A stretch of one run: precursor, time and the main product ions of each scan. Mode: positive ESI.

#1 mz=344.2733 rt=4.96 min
344.2744: 100%
85.0255: 36%
285.2025: 16%
325.2351: 10%
281.1790: 7%
287.1615: 7%
164.0705: 7%
301.1876: 7%
193.0052: 6%
309.2567: 6%
244.0800: 5%
124.0720: 5%
201.1787: 5%
283.7254: 5%

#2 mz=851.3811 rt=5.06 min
437.1891: 100%
570.9848: 15%
299.1194: 12%
517.0707: 12%
626.2710: 11%
566.3356: 10%
848.6312: 10%
662.2054: 10%
763.1766: 10%
841.3350: 10%
721.5798: 9%
668.1646: 9%
701.1210: 9%
191.1071: 9%

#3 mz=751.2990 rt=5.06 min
437.1842: 100%
433.2836: 14%
107.0678: 12%
708.9197: 12%
101.0554: 11%
271.1369: 11%
155.1067: 11%
278.1625: 11%
729.9688: 10%
543.4991: 10%
84.0900: 10%
710.0579: 10%
707.3406: 10%
494.5439: 9%

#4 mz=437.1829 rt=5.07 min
156.0719: 100%
213.1264: 90%
123.0776: 84%
421.2770: 84%
363.1599: 68%
392.1950: 64%
399.2977: 62%
172.9469: 60%
264.7511: 60%
110.0699: 58%
233.0643: 58%
266.0392: 58%
269.1905: 58%
391.1826: 58%

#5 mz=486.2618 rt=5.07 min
162.1077: 100%
163.1111: 21%
426.1897: 19%
90.9758: 9%
484.2963: 9%
427.1822: 8%
421.2762: 8%
316.9257: 8%
423.8203: 8%
457.8778: 7%
483.3046: 7%
368.6888: 6%
469.5530: 6%
438.0161: 6%

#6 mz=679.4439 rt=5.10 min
453.8695: 100%
581.8666: 97%
233.9336: 89%
355.1352: 87%
641.0020: 87%
330.9435: 84%
609.0102: 84%
633.9055: 84%
215.0488: 82%
107.0664: 79%
134.0883: 79%
314.0684: 79%
558.7723: 79%
624.2905: 79%

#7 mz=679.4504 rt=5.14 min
679.4484: 100%
163.0367: 3%
397.2056: 3%
668.9967: 3%
676.4914: 3%
511.7296: 3%
610.0043: 3%
162.1025: 2%
382.0284: 2%
249.0568: 2%
677.3505: 2%
604.0110: 2%
629.7486: 2%
133.0803: 2%

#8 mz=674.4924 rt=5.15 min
643.7278: 100%
674.4844: 90%
648.0714: 83%
237.1228: 69%
636.7898: 67%
523.2854: 65%
536.5038: 65%
556.2087: 62%
152.0181: 58%
482.1981: 58%
483.1650: 58%
248.9754: 56%
662.0388: 56%
133.0876: 54%

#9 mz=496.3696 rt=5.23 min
496.3700: 100%
313.2693: 21%
438.6699: 11%
403.6529: 8%
149.0792: 7%
124.0789: 7%
162.0054: 7%
397.2672: 7%
494.3600: 7%
450.4309: 6%
180.1018: 6%
450.9643: 6%
294.9136: 6%
336.9959: 6%

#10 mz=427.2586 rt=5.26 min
285.2411: 100%
286.2415: 30%
408.2417: 16%
365.2065: 11%
216.0506: 11%
155.0095: 10%
196.2041: 9%
95.0894: 9%
380.2878: 9%
216.0259: 8%
401.7528: 8%
389.1423: 8%
85.0920: 7%
205.1063: 7%

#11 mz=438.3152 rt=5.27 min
438.3187: 100%
436.2710: 20%
133.1105: 14%
401.3342: 14%
251.2102: 13%
375.3175: 12%
267.9385: 11%
121.0798: 10%
151.0732: 10%
222.0923: 10%
367.2456: 10%
354.1979: 9%
362.2490: 9%
109.0987: 9%

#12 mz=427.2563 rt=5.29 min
285.2375: 100%
286.2372: 19%
365.2028: 13%
408.2445: 10%
254.2454: 8%
216.0563: 8%
427.2591: 7%
95.0829: 5%
425.1469: 5%
229.1786: 4%
293.0486: 4%
425.3865: 4%
387.0225: 4%
331.1807: 4%

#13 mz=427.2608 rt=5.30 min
285.2384: 100%
408.2447: 27%
216.0572: 19%
286.2450: 16%
254.2385: 14%
365.2138: 10%
427.2575: 8%
109.1008: 7%
352.2659: 6%
123.0690: 5%
371.1578: 5%
379.6665: 5%
377.7596: 5%
409.2457: 5%

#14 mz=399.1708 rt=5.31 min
399.1740: 100%
383.3291: 33%
310.1761: 12%
381.2636: 10%
91.0506: 7%
325.9685: 7%
381.3050: 7%
133.0985: 7%
175.1084: 7%
185.1315: 7%
384.3245: 7%
203.1711: 7%
319.9236: 7%
365.3113: 6%

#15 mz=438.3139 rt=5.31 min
438.3143: 100%
383.3289: 26%
436.3139: 19%
299.2556: 16%
255.2029: 15%
244.9756: 15%
214.0774: 11%
169.0028: 11%
257.2119: 10%
299.0951: 10%
396.0675: 10%
190.9969: 10%
215.1789: 10%
401.3386: 10%

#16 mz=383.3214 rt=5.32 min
383.3242: 100%
381.2351: 38%
109.0976: 31%
365.3177: 22%
366.3136: 18%
215.1751: 18%
95.0820: 18%
149.1334: 17%
381.3413: 16%
157.0672: 12%
381.1894: 12%
285.2550: 11%
189.1588: 9%
257.2257: 9%

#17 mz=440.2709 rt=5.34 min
299.2517: 100%
438.3116: 56%
438.2010: 13%
300.2526: 12%
217.1787: 6%
85.0252: 5%
396.1200: 5%
82.0723: 4%
319.9323: 4%
421.9749: 4%
291.1424: 4%
127.9819: 4%
176.9694: 4%
109.1024: 4%

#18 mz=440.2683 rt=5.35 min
299.2532: 100%
438.3145: 51%
300.2489: 18%
140.0627: 10%
438.1955: 9%
216.0605: 9%
109.0968: 9%
419.0101: 8%
97.0610: 8%
144.0977: 7%
238.0433: 7%
277.2004: 7%
137.1375: 7%
125.1291: 7%

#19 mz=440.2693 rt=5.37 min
299.2543: 100%
438.3132: 22%
300.2553: 11%
438.1940: 10%
126.0340: 5%
141.0399: 5%
437.1782: 5%
264.0386: 3%
119.0837: 3%
151.1448: 3%
162.1138: 3%
425.3433: 3%
243.2261: 3%
354.1507: 3%

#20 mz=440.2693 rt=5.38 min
299.2520: 100%
438.3122: 23%
300.2577: 13%
268.2562: 6%
438.1846: 5%
94.0725: 5%
372.6565: 5%
85.0272: 4%
151.0690: 3%
390.2107: 3%
162.1079: 3%
296.0320: 3%
355.3283: 3%
417.0764: 3%

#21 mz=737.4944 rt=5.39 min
737.4933: 100%
525.9498: 9%
391.0397: 9%
438.2056: 8%
293.1315: 8%
694.9684: 8%
199.1499: 7%
124.0701: 7%
563.4469: 7%
735.8314: 7%
164.0432: 7%
413.2338: 7%
632.3229: 7%
609.3035: 6%

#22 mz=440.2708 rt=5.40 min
299.2533: 100%
438.3165: 55%
300.2544: 28%
299.2072: 6%
421.7771: 5%
413.2202: 5%
419.2484: 4%
117.0827: 4%
188.1483: 4%
438.1860: 4%
301.2565: 4%
355.2303: 3%
355.9077: 3%
85.0278: 3%

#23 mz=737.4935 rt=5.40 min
737.4944: 100%
285.1615: 7%
386.3191: 7%
236.9195: 6%
243.1583: 6%
301.1604: 5%
324.1758: 5%
422.4680: 5%
251.0568: 5%
86.0965: 5%
242.1852: 5%
505.2627: 5%
436.9932: 5%
130.8884: 4%

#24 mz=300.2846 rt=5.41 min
282.2755: 100%
283.2767: 17%
252.2680: 8%
264.2627: 4%
265.3234: 3%
149.1327: 3%
229.2656: 3%
85.0991: 3%
145.0905: 3%
265.2552: 3%
161.1281: 2%
255.1440: 2%
211.1306: 2%
239.0676: 2%

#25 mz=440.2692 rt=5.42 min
299.2532: 100%
438.3160: 28%
300.2541: 14%
85.0263: 5%
166.8489: 5%
382.9691: 5%
229.1097: 5%
328.9489: 4%
278.9460: 4%
289.9207: 4%
144.1004: 4%
321.1624: 4%
435.1768: 4%
268.2611: 4%

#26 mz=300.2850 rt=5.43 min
282.2740: 100%
283.2773: 11%
252.2587: 9%
298.3112: 3%
105.0652: 3%
111.1103: 2%
248.0823: 2%
265.2634: 2%
256.2571: 2%
97.1016: 2%
252.8374: 2%
264.2617: 2%
211.2031: 2%
211.9664: 2%

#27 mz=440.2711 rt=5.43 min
299.2518: 100%
300.2545: 24%
438.3151: 24%
440.2686: 6%
225.2158: 5%
162.1098: 4%
268.2610: 4%
394.8250: 4%
197.1410: 3%
244.2295: 3%
430.8236: 3%
216.0657: 3%
81.0678: 3%
145.0432: 3%

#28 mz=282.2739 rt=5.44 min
282.2743: 100%
239.8380: 15%
95.0828: 12%
252.2631: 10%
157.1034: 10%
154.9391: 9%
270.8138: 9%
188.0520: 8%
122.0668: 7%
155.0970: 7%
101.0577: 6%
97.0961: 6%
221.1266: 6%
243.1041: 6%

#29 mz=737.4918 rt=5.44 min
737.4890: 100%
439.2258: 4%
469.1722: 4%
317.7357: 3%
229.0710: 3%
620.1677: 3%
240.2320: 3%
526.2000: 3%
136.9158: 3%
111.0221: 3%
391.8700: 3%
489.1267: 3%
595.0859: 3%
675.3181: 3%

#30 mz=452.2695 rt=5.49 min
311.2563: 100%
434.2625: 23%
312.2558: 21%
280.2569: 17%
450.3651: 13%
313.2634: 12%
303.2763: 12%
310.2827: 11%
211.0145: 11%
435.2679: 10%
450.2869: 10%
403.9752: 10%
235.2196: 9%
281.2612: 9%

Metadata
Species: Homo sapiens
Mass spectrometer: impact
Study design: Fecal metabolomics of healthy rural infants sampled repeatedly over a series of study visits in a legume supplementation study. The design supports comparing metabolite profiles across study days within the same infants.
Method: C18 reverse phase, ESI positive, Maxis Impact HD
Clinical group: healthy
Material: feces
Time: day 18
Extract: ethanol-water (9:1)
Data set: Malawi Legume Study
